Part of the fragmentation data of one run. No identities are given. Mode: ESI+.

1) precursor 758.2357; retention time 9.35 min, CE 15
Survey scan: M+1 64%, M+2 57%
73.0474 45
120.8401 45
147.0683 149
207.0343 157
217.1949 47
221.0875 253
222.0843 48
255.2345 40
267.0015 51
268.0053 82
281.0554 999
282.0534 250
283.0490 134
326.9731 106
327.9622 53
341.0230 458
342.0223 40
355.0764 122
356.0743 51
356.0840 71
415.0428 104
429.0938 58
430.1009 46
503.1161 110
573.3662 43
584.8901 45
758.2350 282

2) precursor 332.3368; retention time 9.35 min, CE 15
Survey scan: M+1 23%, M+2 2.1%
91.0547 178
92.0572 28
240.2722 484
241.2762 64
332.3362 999

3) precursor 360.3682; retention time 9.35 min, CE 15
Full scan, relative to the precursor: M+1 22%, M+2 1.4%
91.0552 126
105.0727 31
151.0618 29
206.9892 188
217.1391 43
254.9149 24
268.3034 482
269.3051 101
270.2441 22
322.1158 37
326.9677 45
335.0312 26
360.3680 999

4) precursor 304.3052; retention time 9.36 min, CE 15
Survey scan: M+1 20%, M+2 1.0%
63.0201 20
65.0376 24
91.0550 344
92.0574 19
195.1408 17
212.2414 387
213.2398 22
214.2464 35
219.1368 23
243.0755 19
244.1547 47
268.9877 21
290.1504 21
296.7518 21
304.3039 999

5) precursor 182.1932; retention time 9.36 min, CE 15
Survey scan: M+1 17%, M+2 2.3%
112.0699 412
125.0735 231
139.1262 141
182.1913 377
182.1961 999

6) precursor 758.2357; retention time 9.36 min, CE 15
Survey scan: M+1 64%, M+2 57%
73.0463 71
147.0606 56
147.0667 277
148.0668 59
207.0343 217
207.0424 58
221.0876 307
222.0856 65
265.0214 82
267.0048 55
281.0553 999
282.0554 351
283.0577 143
284.0546 71
326.9699 196
328.9761 51
341.0241 527
342.0244 283
355.0723 114
356.0783 58
415.0431 61
416.0439 77
429.0948 117
430.0928 91
503.1091 135
505.1143 94
750.4110 93
758.2335 375

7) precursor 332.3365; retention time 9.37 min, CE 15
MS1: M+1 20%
91.0551 175
92.0590 17
140.0298 30
240.2719 336
241.2745 78
332.3360 999

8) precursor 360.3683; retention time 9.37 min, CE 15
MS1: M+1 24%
91.0552 218
171.8169 23
268.3041 384
269.3063 55
271.2543 18
272.1549 17
286.1765 16
298.9315 16
299.2750 20
319.3178 34
360.3669 999

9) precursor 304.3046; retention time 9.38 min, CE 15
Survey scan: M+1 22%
85.9107 62
91.0542 573
92.0583 73
111.1093 80
127.0566 151
143.0842 45
149.1319 47
175.8326 37
212.2406 914
213.2436 69
246.1717 56
250.9753 39
253.9506 37
267.0054 209
281.1282 45
304.3041 999

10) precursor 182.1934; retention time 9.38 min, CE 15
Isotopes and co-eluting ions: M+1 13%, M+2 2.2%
52.9786 999
100.1133 190
131.0490 217
135.0927 219
138.0660 152
150.0304 276
152.0605 533
168.9833 209
182.1913 143

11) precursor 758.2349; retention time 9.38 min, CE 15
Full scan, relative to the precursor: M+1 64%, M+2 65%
73.0489 88
147.0675 119
207.0345 131
221.0820 69
221.0882 155
222.0907 56
223.0854 44
265.0199 48
267.0054 88
281.0557 999
282.0578 246
283.0525 192
326.9709 76
328.7402 50
341.0211 206
355.0761 169
357.0688 40
415.0422 213
416.0427 51
417.0507 51
429.0927 185
503.1130 117
504.1205 55
505.1122 175
758.2246 127
758.2422 150

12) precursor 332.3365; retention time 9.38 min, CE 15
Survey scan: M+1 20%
91.0549 179
240.2724 529
241.2752 78
332.3366 999

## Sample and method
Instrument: Waters SYNAPT G2-S
